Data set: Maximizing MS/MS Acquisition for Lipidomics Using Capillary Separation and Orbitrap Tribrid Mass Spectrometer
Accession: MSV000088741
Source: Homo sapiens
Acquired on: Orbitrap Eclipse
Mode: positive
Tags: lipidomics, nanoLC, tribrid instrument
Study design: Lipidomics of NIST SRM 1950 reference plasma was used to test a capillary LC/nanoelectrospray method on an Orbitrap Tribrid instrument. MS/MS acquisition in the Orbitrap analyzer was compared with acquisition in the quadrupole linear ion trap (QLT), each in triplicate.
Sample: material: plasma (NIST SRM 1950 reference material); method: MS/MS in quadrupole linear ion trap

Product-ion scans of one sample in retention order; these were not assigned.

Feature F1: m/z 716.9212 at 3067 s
427.7900, 100;
511.9130, 98;
579.9200, 91;
606.9531, 87;
426.7930, 46;
385.8690, 44;
550.7830, 43;
484.8420, 42;
384.9400, 39;
515.8460, 39;
468.9781, 34;
442.0880, 31;
425.9820, 30;
442.7730, 30;
494.7161, 30;
469.6540, 28;
357.8990, 27;
399.7340, 27

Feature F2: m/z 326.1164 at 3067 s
242.0470, 100;
58.9930, 45;
56.9281, 17;
120.9911, 9;
116.9761, 8;
85.0450, 7;
88.9901, 7;
165.0470, 6;
183.1491, 6;
309.1120, 5;
95.0840, 4;
165.9430, 4;
44.9280, 4;
225.8951, 4;
175.2230, 4;
181.9530, 3;
270.1731, 3;
214.0681, 3

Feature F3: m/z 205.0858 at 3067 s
150.0571, 100;
177.9151, 56;
124.0190, 44;
56.9070, 40;
160.0820, 36;
188.0891, 33;
149.0730, 29;
88.0150, 26;
164.9400, 24;
115.0441, 24;
100.9650, 22;
142.9241, 18;
190.9710, 18;
132.8481, 18;
132.0980, 17;
161.0791, 16;
99.0200, 16;
118.0341, 16

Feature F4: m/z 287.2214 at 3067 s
98.9900, 100;
69.0360, 60;
111.1301, 57;
269.1421, 40;
57.0000, 24;
97.0801, 21;
121.0561, 19;
71.0430, 16;
203.0870, 16;
134.9900, 16;
82.9370, 15;
133.0391, 15;
149.1281, 15;
172.8651, 15;
118.8631, 13;
213.0821, 13;
81.0291, 12;
175.1340, 11

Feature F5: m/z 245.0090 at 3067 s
83.0361, 100;
99.0351, 78;
118.9970, 77;
54.9090, 73;
144.9400, 47;
142.9901, 43;
162.9610, 40;
161.0351, 39;
109.0300, 37;
80.9670, 28;
131.1410, 27;
189.1010, 26;
110.9311, 24;
57.0230, 24;
124.9740, 23;
97.0530, 23;
121.1590, 22;
227.0351, 21

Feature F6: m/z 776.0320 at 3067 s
88.0540, 100;
471.8880, 86;
550.0281, 86;
545.8770, 83;
582.1130, 71;
486.7390, 53;
518.0480, 51;
423.7980, 50;
513.8110, 47;
242.7890, 46;
566.9770, 40;
444.7210, 39;
761.4360, 39;
429.8310, 36;
512.8140, 34;
538.6810, 32;
521.8690, 32;
401.9370, 31

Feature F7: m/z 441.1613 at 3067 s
98.9711, 100;
102.1320, 80;
99.9540, 46;
357.4350, 45;
353.2870, 36;
425.2940, 31;
117.0530, 25;
372.0090, 25;
357.8370, 25;
386.0410, 24;
58.9310, 22;
175.1131, 21;
221.0411, 20;
352.9481, 17;
424.1590, 17;
247.1410, 17;
406.0630, 16;
406.9990, 15

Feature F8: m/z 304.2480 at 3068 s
68.9890, 100;
99.0640, 72;
113.1091, 50;
215.0391, 32;
55.0000, 21;
80.9950, 17;
88.0971, 17;
72.9951, 14;
216.1600, 13;
124.9881, 12;
225.0130, 12;
258.2471, 12;
217.9770, 10;
84.9120, 10;
83.0811, 10;
73.9880, 10;
102.0770, 9;
199.1290, 9

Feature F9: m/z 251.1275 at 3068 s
58.9861, 100;
148.9780, 25;
98.9800, 22;
56.9670, 13;
95.0280, 12;
233.1171, 9;
120.0430, 8;
152.9510, 7;
162.9980, 4;
191.0770, 4;
135.1620, 4;
117.0650, 3;
69.0781, 3;
81.0380, 3;
105.0630, 3;
131.0051, 2;
177.0810, 2;
152.0770, 2

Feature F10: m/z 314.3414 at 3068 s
225.0730, 100;
91.1141, 85;
81.0660, 48;
92.0611, 44;
148.9160, 33;
149.9220, 26;
99.0280, 13;
56.9810, 5;
152.9991, 5;
79.0280, 4;
226.1200, 3;
97.1261, 2;
71.0561, 2;
69.0140, 2;
100.0220, 2;
107.0720, 2;
95.1070, 2;
123.1001, 2

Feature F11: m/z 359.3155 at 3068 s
99.1021, 100;
100.0540, 39;
270.0911, 17;
54.9190, 8;
81.0480, 4;
56.9210, 4;
269.0750, 4;
226.0461, 4;
71.0130, 4;
177.1021, 4;
97.0201, 3;
95.0151, 3;
109.1001, 3;
224.9710, 2;
341.1520, 2;
85.0760, 2;
137.1691, 2;
345.2231, 2

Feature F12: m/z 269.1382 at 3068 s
99.0780, 100;
99.9921, 48;
54.9870, 26;
56.9400, 15;
55.9400, 12;
158.0301, 8;
71.0130, 7;
228.1670, 6;
68.9751, 6;
227.7550, 5;
133.0381, 5;
252.0090, 5;
210.1540, 5;
193.0820, 4;
103.0510, 4;
84.0961, 4;
168.0401, 4;
95.0920, 3

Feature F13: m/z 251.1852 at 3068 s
102.0590, 100;
59.0541, 93;
234.9900, 68;
196.1940, 57;
57.0110, 47;
59.9870, 44;
150.0251, 41;
234.1410, 41;
101.0560, 26;
148.9421, 19;
224.1720, 18;
121.1280, 16;
131.0071, 15;
94.9940, 15;
191.9681, 14;
112.1290, 14;
170.0500, 13;
221.8950, 12

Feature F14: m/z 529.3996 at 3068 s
103.1251, 100;
104.0320, 95;
184.0410, 71;
511.2550, 17;
411.1340, 8;
487.1121, 8;
202.0271, 7;
60.0190, 7;
326.2531, 7;
493.1100, 6;
88.9810, 5;
80.9511, 5;
264.9210, 4;
185.0410, 4;
235.2120, 4;
238.8210, 3;
195.2301, 3;
413.3150, 3

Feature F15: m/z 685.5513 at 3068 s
570.3430, 100;
570.6520, 89;
358.8401, 34;
359.8600, 30;
356.0681, 27;
72.9811, 26;
430.2391, 24;
355.1931, 19;
429.8830, 12;
94.9450, 11;
400.9260, 11;
90.9561, 10;
446.2841, 10;
227.1361, 10;
359.2820, 9;
167.0780, 9;
341.9130, 9;
667.5231, 8

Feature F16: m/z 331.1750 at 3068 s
99.0100, 100;
56.9100, 12;
55.0300, 10;
313.3500, 7;
116.9731, 7;
270.9001, 6;
80.9541, 6;
73.0170, 5;
148.9560, 5;
174.8890, 4;
90.9771, 4;
95.1300, 4;
123.0271, 4;
85.0830, 3;
92.0681, 3;
69.0610, 3;
161.0050, 3;
242.1760, 3

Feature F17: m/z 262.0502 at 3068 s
99.0971, 100;
177.9080, 60;
159.0431, 40;
205.8660, 17;
140.9250, 16;
201.9250, 15;
173.8851, 14;
243.9711, 11;
210.0861, 10;
219.8690, 10;
156.1740, 10;
145.8420, 9;
56.9900, 9;
183.0201, 9;
70.9210, 8;
198.1000, 8;
91.1020, 8;
220.2770, 7

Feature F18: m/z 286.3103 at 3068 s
56.9560, 100;
142.9561, 76;
145.1330, 40;
243.8650, 34;
54.9360, 25;
141.9100, 23;
125.0650, 22;
70.9590, 21;
86.1210, 20;
251.2000, 20;
163.0611, 20;
96.0930, 20;
111.0840, 20;
68.9230, 19;
218.9150, 19;
88.0600, 16;
270.2090, 16;
244.2110, 15

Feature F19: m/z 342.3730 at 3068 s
99.0311, 100;
57.0850, 37;
99.9690, 28;
72.9860, 19;
282.2490, 17;
91.0110, 15;
71.0780, 15;
102.1391, 11;
73.9271, 10;
68.9660, 9;
97.0281, 8;
91.9850, 7;
82.9080, 7;
96.0680, 6;
151.8271, 5;
324.2261, 5;
123.1290, 5;
148.9820, 4

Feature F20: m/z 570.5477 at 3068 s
83.1190, 100;
272.1960, 90;
225.1750, 67;
273.2740, 65;
81.0370, 62;
66.9011, 62;
89.0310, 57;
423.8611, 43;
136.0770, 42;
158.0691, 41;
489.2010, 39;
110.0950, 39;
289.8860, 38;
367.2010, 38;
95.9590, 36;
101.0850, 34;
172.1560, 31;
184.0810, 30

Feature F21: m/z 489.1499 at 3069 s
104.9640, 100;
419.0250, 83;
400.9420, 78;
122.9701, 48;
376.9120, 38;
103.0830, 31;
410.9891, 29;
73.9570, 24;
457.3241, 22;
360.8390, 22;
401.3321, 20;
377.2610, 15;
83.9701, 15;
392.7360, 14;
210.0550, 13;
288.0750, 13;
197.0881, 12;
433.2361, 12

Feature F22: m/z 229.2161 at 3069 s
100.1080, 100;
69.0061, 18;
114.0610, 15;
115.0810, 8;
88.0951, 7;
73.0240, 5;
95.0910, 5;
83.0650, 5;
107.9710, 5;
150.8130, 4;
105.0160, 4;
101.0510, 4;
128.9461, 3;
57.0040, 3;
97.0790, 3;
169.0800, 3;
66.9490, 3;
183.1500, 3

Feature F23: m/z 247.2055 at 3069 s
229.1010, 100;
109.0201, 83;
57.0300, 83;
135.1520, 75;
69.0710, 75;
81.0520, 71;
163.0080, 46;
148.9980, 45;
144.9880, 45;
137.0110, 37;
99.0530, 35;
177.0660, 35;
54.9340, 34;
191.2411, 34;
219.2311, 34;
115.1200, 33;
169.1260, 32;
95.0230, 30

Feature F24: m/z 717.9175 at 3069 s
523.8720, 100;
428.7440, 82;
581.0460, 78;
386.7130, 64;
607.9681, 60;
470.8481, 59;
565.8530, 55;
498.8720, 50;
184.0490, 49;
485.9140, 48;
512.7841, 48;
495.8200, 44;
443.8361, 43;
484.8781, 39;
513.1240, 37;
400.9290, 35;
511.9840, 33;
442.7550, 30

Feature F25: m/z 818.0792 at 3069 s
184.0960, 100;
552.9250, 86;
468.7841, 43;
384.7910, 32;
484.8121, 28;
510.8720, 27;
757.8740, 27;
526.9980, 25;
426.9500, 21;
800.2380, 20;
584.9871, 15;
538.2601, 15;
553.4771, 15;
495.7030, 13;
529.0230, 13;
399.7090, 12;
758.1940, 12;
566.1611, 12

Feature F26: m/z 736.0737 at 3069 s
551.9891, 100;
88.0881, 74;
73.9921, 72;
509.8201, 45;
467.7941, 43;
524.9270, 34;
383.6640, 28;
657.4000, 18;
425.9800, 18;
382.9730, 17;
440.9380, 17;
657.8450, 17;
538.9061, 17;
583.9460, 15;
112.1230, 14;
523.9000, 14;
582.8580, 14;
439.9720, 14

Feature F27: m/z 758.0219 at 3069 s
184.1111, 100;
298.9740, 39;
552.9741, 18;
358.9230, 17;
415.0000, 14;
510.7840, 13;
426.8891, 10;
384.8730, 10;
429.2291, 10;
525.8911, 9;
469.0640, 9;
221.0810, 7;
148.9350, 7;
356.6780, 5;
355.0360, 5;
225.0871, 5;
503.1230, 4;
167.0631, 4

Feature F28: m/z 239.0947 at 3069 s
103.0311, 100;
222.1370, 89;
90.9940, 88;
73.0060, 72;
57.0550, 29;
147.0811, 26;
95.0270, 26;
73.9871, 23;
105.0420, 23;
89.0601, 22;
58.9280, 20;
84.0700, 20;
109.9571, 20;
212.1051, 19;
169.8720, 17;
91.9650, 16;
83.0150, 16;
177.8690, 16

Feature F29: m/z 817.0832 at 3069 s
183.9640, 100;
551.9770, 28;
526.0220, 19;
584.0270, 13;
467.6820, 12;
523.0810, 12;
563.0460, 11;
185.0990, 10;
477.1310, 9;
356.6601, 9;
383.4670, 9;
524.8430, 9;
413.8430, 8;
665.5270, 8;
484.0360, 7;
557.0641, 7;
468.1060, 7;
503.9280, 7

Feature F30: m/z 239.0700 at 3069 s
102.1080, 100;
221.0571, 91;
91.0421, 70;
89.0470, 43;
56.9680, 40;
105.0510, 39;
72.9921, 32;
109.0620, 18;
95.0741, 18;
149.0120, 15;
133.0871, 15;
197.0421, 14;
119.1070, 14;
80.9810, 13;
71.0231, 13;
210.9881, 13;
97.0940, 13;
54.9551, 12

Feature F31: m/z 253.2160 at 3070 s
98.9840, 100;
197.0570, 96;
56.9791, 83;
141.0060, 80;
81.0210, 60;
179.0991, 53;
123.0681, 47;
228.8681, 45;
95.1230, 43;
68.9540, 35;
96.9911, 33;
107.0900, 26;
71.0670, 24;
83.0350, 23;
165.0740, 22;
207.0400, 22;
225.1370, 21;
235.0880, 21

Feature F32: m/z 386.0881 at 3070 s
357.7600, 100;
225.9550, 63;
225.0070, 41;
222.0771, 39;
239.9910, 25;
239.0511, 23;
149.0211, 18;
296.1010, 15;
74.0610, 15;
91.0430, 14;
245.0920, 13;
227.0090, 13;
72.9771, 13;
220.9590, 12;
219.0081, 12;
166.9371, 10;
262.8890, 9;
298.7850, 9

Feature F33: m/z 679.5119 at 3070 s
661.5060, 100;
511.2030, 51;
471.7361, 31;
452.3681, 31;
527.9141, 23;
572.5920, 17;
517.2460, 15;
183.8230, 15;
587.9971, 15;
309.1510, 14;
552.6050, 13;
337.1940, 12;
217.2540, 12;
577.2430, 12;
552.9631, 12;
486.2521, 12;
643.4440, 11;
639.9521, 11

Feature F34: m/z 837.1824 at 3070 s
183.9881, 100;
551.8500, 49;
354.9030, 48;
509.8650, 46;
185.1221, 38;
778.7540, 36;
388.7370, 33;
715.9400, 30;
502.8881, 30;
552.3160, 27;
610.2110, 25;
201.0070, 21;
424.9841, 21;
123.1520, 21;
536.9250, 20;
320.9120, 20;
419.0960, 20;
515.7020, 19

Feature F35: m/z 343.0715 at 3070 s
162.9460, 100;
102.0740, 66;
105.0610, 65;
91.0400, 58;
73.0730, 54;
254.9930, 34;
327.1640, 25;
75.0290, 18;
325.0870, 17;
282.9840, 14;
93.0630, 13;
91.9591, 13;
300.9751, 11;
69.0850, 11;
210.9680, 11;
54.9340, 11;
56.8970, 10;
257.2250, 10

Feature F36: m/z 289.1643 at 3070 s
98.9780, 100;
228.9850, 62;
121.0810, 35;
271.2281, 31;
56.9640, 26;
88.1150, 25;
171.1931, 22;
149.1861, 18;
147.0180, 18;
243.0321, 17;
83.1121, 17;
162.9190, 16;
215.1410, 16;
232.9450, 15;
175.1591, 14;
109.0270, 14;
71.0860, 14;
151.0601, 14

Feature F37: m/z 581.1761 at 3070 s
381.8330, 100;
423.7300, 73;
465.9710, 66;
197.1140, 44;
198.1520, 36;
412.1430, 34;
550.0640, 32;
411.0720, 28;
102.1290, 27;
88.0621, 18;
567.9150, 16;
393.9870, 15;
424.1390, 11;
519.2050, 11;
397.0401, 9;
508.2420, 9;
196.8130, 9;
294.8110, 8

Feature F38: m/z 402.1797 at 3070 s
99.0021, 100;
226.0190, 88;
296.0301, 64;
225.0421, 60;
240.0760, 58;
222.0820, 44;
239.1260, 43;
300.0190, 41;
99.9061, 35;
221.0470, 27;
149.0110, 27;
314.0220, 27;
295.1470, 20;
171.1220, 19;
150.0060, 15;
73.0111, 13;
129.0570, 13;
227.0590, 12

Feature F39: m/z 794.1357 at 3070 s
102.1191, 100;
184.0151, 19;
551.0000, 18;
582.8871, 14;
466.7541, 12;
508.8531, 5;
481.9710, 3;
556.0090, 3;
776.1940, 3;
540.8951, 3;
103.1160, 3;
550.5320, 3;
468.3440, 3;
761.8080, 2;
586.9431, 2;
356.3390, 2;
509.3361, 2;
467.3110, 2

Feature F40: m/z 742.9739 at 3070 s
537.8961, 100;
742.9641, 60;
510.9160, 50;
619.6970, 46;
453.8000, 44;
620.0650, 40;
411.7470, 33;
468.7860, 22;
383.9050, 22;
426.7300, 20;
524.8560, 19;
509.7890, 17;
495.9530, 16;
563.9911, 14;
482.9140, 13;
700.9951, 11;
399.7350, 10;
183.9931, 9

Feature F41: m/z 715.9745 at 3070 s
511.0620, 100;
426.8620, 90;
384.8120, 85;
468.9680, 78;
514.8220, 62;
606.0530, 61;
578.8170, 57;
521.8961, 35;
441.6570, 30;
356.8921, 29;
543.0891, 28;
563.9371, 25;
483.9880, 24;
542.7661, 23;
591.9540, 22;
384.3040, 17;
400.8290, 15;
442.0941, 15

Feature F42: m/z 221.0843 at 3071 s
148.9700, 100;
73.0021, 20;
91.0001, 19;
92.9980, 8;
75.0140, 7;
177.0571, 7;
209.1550, 5;
44.9330, 4;
57.0030, 4;
120.9790, 3;
89.1130, 3;
167.1150, 2;
111.0431, 2;
95.1290, 2;
208.8150, 2;
82.9470, 2;
205.1460, 2;
92.0100, 2

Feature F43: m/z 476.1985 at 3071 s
142.0171, 100;
88.0890, 66;
222.1310, 61;
298.0000, 54;
372.1530, 51;
300.9041, 49;
226.9600, 45;
239.0890, 44;
241.1190, 42;
226.0140, 42;
239.9810, 40;
150.0250, 39;
300.0560, 34;
102.1080, 33;
370.1060, 32;
301.8670, 31;
166.9740, 30;
89.0430, 29

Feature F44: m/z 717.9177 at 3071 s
184.0441, 100;
513.9540, 78;
524.7271, 72;
496.9410, 55;
429.9181, 49;
512.7410, 45;
444.8120, 42;
384.7090, 41;
471.7700, 41;
608.9510, 39;
486.9120, 39;
552.5411, 34;
552.9520, 33;
486.2981, 33;
88.1101, 32;
525.9040, 32;
517.9230, 31;
528.8990, 31

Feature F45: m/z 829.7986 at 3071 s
570.5550, 100;
184.0510, 37;
523.5060, 34;
272.2790, 10;
569.5010, 8;
109.1150, 8;
111.0040, 8;
523.8340, 7;
135.0400, 7;
225.2090, 6;
85.0910, 6;
643.3481, 5;
777.6100, 5;
646.4140, 5;
81.0510, 4;
493.6780, 4;
474.8241, 4;
721.4760, 3

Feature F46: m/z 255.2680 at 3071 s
56.9680, 100;
83.0670, 74;
142.0690, 65;
69.0470, 56;
114.1080, 48;
71.0320, 47;
54.9490, 46;
111.1180, 35;
95.0680, 35;
97.0791, 33;
88.0651, 33;
109.0981, 32;
199.1191, 31;
209.0990, 30;
125.0210, 27;
213.2390, 26;
135.0621, 26;
80.9510, 24

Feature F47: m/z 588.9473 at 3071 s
357.9950, 100;
399.9890, 80;
372.7350, 78;
441.8060, 68;
357.0170, 64;
441.2570, 61;
399.6810, 59;
456.9000, 57;
414.8890, 54;
398.8300, 51;
483.7040, 38;
482.8650, 37;
356.7160, 32;
371.9620, 31;
415.4871, 30;
413.6790, 29;
394.9350, 28;
484.0360, 26

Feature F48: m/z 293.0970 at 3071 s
101.0061, 100;
122.9930, 80;
59.0090, 19;
148.9900, 16;
56.9510, 14;
197.1321, 10;
139.0720, 7;
233.0010, 6;
94.9160, 6;
69.0980, 6;
85.0150, 5;
82.9411, 5;
80.9530, 5;
237.0050, 4;
121.1511, 4;
251.0970, 4;
177.0010, 4;
103.0670, 4

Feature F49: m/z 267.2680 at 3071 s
56.9910, 100;
109.1001, 28;
68.9891, 21;
97.0320, 19;
121.1110, 18;
99.0941, 16;
123.0630, 16;
85.1051, 15;
149.0730, 14;
249.0310, 14;
95.1230, 14;
71.0330, 14;
81.0490, 13;
179.1610, 13;
211.2060, 12;
164.9280, 12;
103.0500, 11;
107.0801, 11

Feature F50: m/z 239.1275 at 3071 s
221.1320, 100;
90.9820, 67;
89.0150, 51;
104.9710, 30;
95.0650, 24;
72.9880, 17;
133.0850, 16;
57.0070, 16;
59.0100, 15;
80.9840, 14;
118.9881, 13;
97.1231, 11;
127.1490, 10;
109.0690, 10;
148.9970, 9;
170.9681, 9;
193.2090, 9;
54.9431, 8

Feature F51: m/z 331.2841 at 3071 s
98.9960, 100;
228.9540, 20;
271.0721, 19;
56.9390, 13;
313.2751, 13;
95.1260, 11;
70.9671, 11;
72.9970, 10;
54.9600, 10;
83.0900, 10;
176.9780, 9;
81.0361, 9;
91.1140, 9;
149.0311, 7;
146.9801, 7;
69.0041, 6;
109.0940, 5;
175.1130, 5

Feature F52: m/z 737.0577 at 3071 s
102.1020, 100;
554.0891, 16;
427.7420, 11;
526.8590, 10;
88.1101, 10;
103.0630, 8;
553.0010, 7;
586.3101, 7;
584.1230, 6;
484.9220, 6;
469.9810, 6;
485.7941, 5;
356.7880, 4;
357.2641, 4;
511.7020, 4;
488.7190, 3;
569.0000, 3;
694.4351, 3

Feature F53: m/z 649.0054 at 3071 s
549.3571, 100;
455.7681, 98;
441.0341, 89;
356.6870, 88;
398.7890, 84;
497.8620, 74;
549.0050, 70;
507.0650, 58;
482.9890, 49;
481.8360, 44;
464.9171, 40;
589.2230, 38;
398.3670, 38;
581.0340, 37;
470.0120, 33;
386.6750, 31;
521.6591, 30;
522.0070, 28

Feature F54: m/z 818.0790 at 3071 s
554.0550, 100;
73.9340, 58;
510.9280, 55;
538.6390, 46;
426.7090, 43;
640.8520, 40;
184.0270, 39;
526.8260, 39;
515.9230, 37;
457.5331, 36;
514.3100, 33;
511.6780, 33;
758.8000, 30;
412.5050, 30;
504.9230, 28;
564.7410, 27;
547.1960, 26;
519.3790, 24

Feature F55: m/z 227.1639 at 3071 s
54.9451, 100;
83.0831, 47;
72.9591, 19;
100.0960, 3;
69.0260, 2;
209.1091, 2;
56.9761, 2;
121.0510, 2;
95.0840, 2;
81.1120, 1;
71.0281, 1;
123.1151, 1;
96.9861, 1;
109.1100, 1

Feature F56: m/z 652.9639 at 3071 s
554.0020, 100;
469.8030, 54;
511.8791, 53;
385.7331, 29;
526.6830, 27;
527.0610, 22;
427.7060, 17;
428.0851, 17;
357.7360, 14;
384.6920, 12;
442.7310, 12;
401.1010, 11;
585.9020, 9;
484.9900, 9;
469.1460, 7;
558.9630, 7;
484.6790, 6;
483.9881, 6

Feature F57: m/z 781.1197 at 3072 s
88.0400, 100;
551.8790, 38;
583.9460, 21;
184.1070, 13;
556.8210, 11;
588.0180, 11;
524.8370, 11;
722.5391, 10;
509.8681, 8;
425.8371, 7;
456.8600, 6;
119.1421, 5;
484.1400, 5;
467.6650, 4;
721.5930, 4;
482.9160, 4;
185.1050, 4;
553.0010, 4

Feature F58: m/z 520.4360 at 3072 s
102.1180, 100;
184.0930, 38;
88.0381, 19;
104.0830, 12;
298.9901, 8;
264.1660, 8;
282.1110, 6;
220.9511, 5;
502.3330, 5;
383.1710, 4;
240.0881, 4;
89.0420, 3;
355.3411, 2;
164.1870, 2;
170.8560, 2;
459.8720, 2;
160.0111, 2;
161.0621, 2

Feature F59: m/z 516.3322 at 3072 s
102.1291, 100;
88.1070, 45;
355.3320, 14;
89.0640, 13;
327.1821, 9;
121.0390, 4;
456.2961, 4;
498.5211, 4;
476.4060, 3;
481.3961, 3;
225.9400, 3;
85.1090, 3;
404.1641, 3;
240.2211, 3;
127.0911, 2;
388.2220, 2;
485.0530, 2;
243.1311, 2

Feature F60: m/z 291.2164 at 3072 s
121.0110, 100;
197.1470, 51;
123.0351, 26;
109.0660, 20;
231.0900, 20;
273.1121, 17;
104.9870, 14;
179.1640, 12;
95.0250, 11;
135.1211, 10;
213.1270, 10;
88.9761, 9;
70.9681, 9;
107.0630, 8;
149.0951, 7;
175.1910, 7;
100.9410, 7;
82.9320, 6

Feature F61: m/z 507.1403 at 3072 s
381.7711, 100;
123.0381, 97;
353.7450, 39;
412.0441, 24;
423.9751, 20;
123.9370, 17;
385.2160, 14;
88.0790, 13;
465.8070, 11;
280.1670, 11;
411.0480, 10;
480.4810, 10;
473.2130, 9;
490.2560, 8;
354.2550, 8;
498.9250, 8;
343.3071, 7;
382.3971, 7

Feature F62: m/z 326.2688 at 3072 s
242.0580, 100;
58.9281, 64;
57.0240, 24;
88.0691, 22;
71.0680, 18;
183.0470, 13;
121.0340, 13;
210.0560, 10;
284.2030, 10;
82.9970, 9;
117.0680, 9;
69.0371, 8;
89.0720, 7;
85.0560, 7;
74.0670, 6;
309.3210, 6;
165.0350, 6;
298.2691, 5

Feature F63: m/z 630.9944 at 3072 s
356.6761, 100;
398.8231, 60;
371.7130, 52;
455.8240, 35;
440.8340, 31;
548.9910, 29;
506.8420, 25;
422.7130, 17;
413.8270, 15;
372.1110, 14;
372.7050, 14;
356.3521, 13;
482.8330, 12;
481.8860, 11;
396.8130, 11;
441.1611, 10;
456.4240, 10;
353.2360, 10

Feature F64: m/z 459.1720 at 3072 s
225.0110, 100;
240.0590, 78;
239.0850, 60;
221.0420, 57;
167.0520, 56;
148.9860, 52;
222.0320, 47;
225.9810, 47;
300.1020, 35;
299.0570, 34;
296.0861, 30;
91.0901, 29;
72.9590, 29;
168.0140, 25;
149.9640, 25;
158.8730, 19;
383.3980, 17;
87.9811, 13

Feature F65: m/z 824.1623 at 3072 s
552.9481, 100;
102.1341, 82;
584.8010, 36;
585.1660, 30;
87.9410, 29;
183.9570, 29;
763.8810, 24;
385.1121, 22;
553.3500, 22;
550.4340, 21;
579.0820, 19;
639.2560, 18;
356.9320, 17;
448.7250, 15;
427.2561, 14;
527.0700, 13;
798.8400, 12;
539.4050, 12

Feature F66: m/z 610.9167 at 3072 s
356.0330, 100;
355.0790, 59;
441.8140, 20;
510.9310, 17;
299.0131, 17;
416.1570, 14;
238.8260, 12;
239.2510, 11;
384.8671, 11;
468.8120, 10;
285.1040, 10;
419.7920, 9;
373.9460, 9;
514.8870, 9;
420.9170, 8;
399.8231, 8;
91.1040, 8;
526.2231, 7

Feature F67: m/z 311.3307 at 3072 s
238.9861, 100;
221.1021, 83;
225.0590, 50;
91.0461, 20;
73.0340, 19;
57.0600, 11;
227.0410, 11;
83.0250, 6;
68.9620, 5;
71.0580, 5;
97.0920, 4;
58.9980, 3;
181.0310, 3;
101.0211, 3;
109.0120, 3;
55.0711, 3;
111.0360, 3;
135.0180, 2

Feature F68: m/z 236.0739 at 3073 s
219.0661, 100;
180.1130, 62;
56.9411, 60;
95.0360, 46;
140.9400, 40;
102.0551, 31;
57.9360, 26;
179.0560, 22;
158.9940, 13;
218.0941, 13;
107.0031, 12;
76.8781, 10;
89.0920, 10;
59.0230, 9;
176.0851, 9;
104.0791, 8;
104.9360, 6;
221.1740, 5

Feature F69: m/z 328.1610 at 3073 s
239.0990, 100;
221.0290, 77;
225.0110, 41;
72.9770, 18;
98.9900, 14;
91.0810, 9;
234.1320, 8;
232.8971, 6;
102.1151, 6;
226.9050, 5;
83.0630, 4;
244.1230, 4;
88.1220, 3;
71.0090, 3;
225.7981, 3;
267.8380, 3;
69.0331, 3;
89.0240, 3

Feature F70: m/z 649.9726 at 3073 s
550.0900, 100;
465.7980, 81;
508.0910, 42;
549.7550, 41;
507.6710, 39;
522.8041, 33;
483.7830, 31;
382.0880, 31;
582.0151, 30;
381.7160, 26;
356.9680, 18;
376.7581, 18;
353.9140, 18;
351.3831, 18;
497.7281, 17;
441.7820, 17;
438.7860, 15;
411.9660, 15

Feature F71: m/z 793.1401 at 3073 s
102.1080, 100;
184.1121, 14;
549.9880, 12;
561.6620, 12;
523.1240, 10;
581.9010, 10;
525.0620, 6;
630.3470, 6;
540.0361, 6;
396.4671, 5;
99.1040, 5;
143.0321, 5;
706.1100, 5;
519.5410, 5;
225.0971, 5;
329.6901, 5;
580.6910, 5;
555.8871, 4

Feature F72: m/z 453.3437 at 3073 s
435.2921, 100;
336.1161, 24;
208.9870, 18;
410.9980, 16;
326.3260, 14;
210.1440, 13;
100.1191, 10;
326.9370, 9;
209.8200, 8;
435.8780, 8;
355.2180, 8;
215.2321, 6;
141.0010, 5;
70.9470, 5;
400.1840, 4;
164.9920, 4;
158.9260, 4;
97.0120, 4

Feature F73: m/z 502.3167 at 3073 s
88.0891, 100;
484.1581, 6;
89.0560, 6;
70.9601, 5;
466.3200, 4;
308.1461, 4;
305.0941, 4;
75.0520, 4;
402.4931, 3;
361.1771, 3;
439.0941, 3;
265.0570, 3;
341.0901, 3;
147.8450, 3;
285.1930, 2;
163.1420, 2;
359.0700, 2;
150.8271, 2

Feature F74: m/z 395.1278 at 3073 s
121.0720, 100;
225.1311, 79;
197.0991, 45;
105.0340, 39;
360.8070, 27;
355.0271, 25;
97.0260, 25;
301.1130, 25;
377.3760, 23;
149.0971, 20;
267.0191, 18;
99.0080, 18;
303.0630, 17;
166.0271, 16;
102.0451, 16;
109.0050, 14;
349.6690, 13;
56.9510, 13
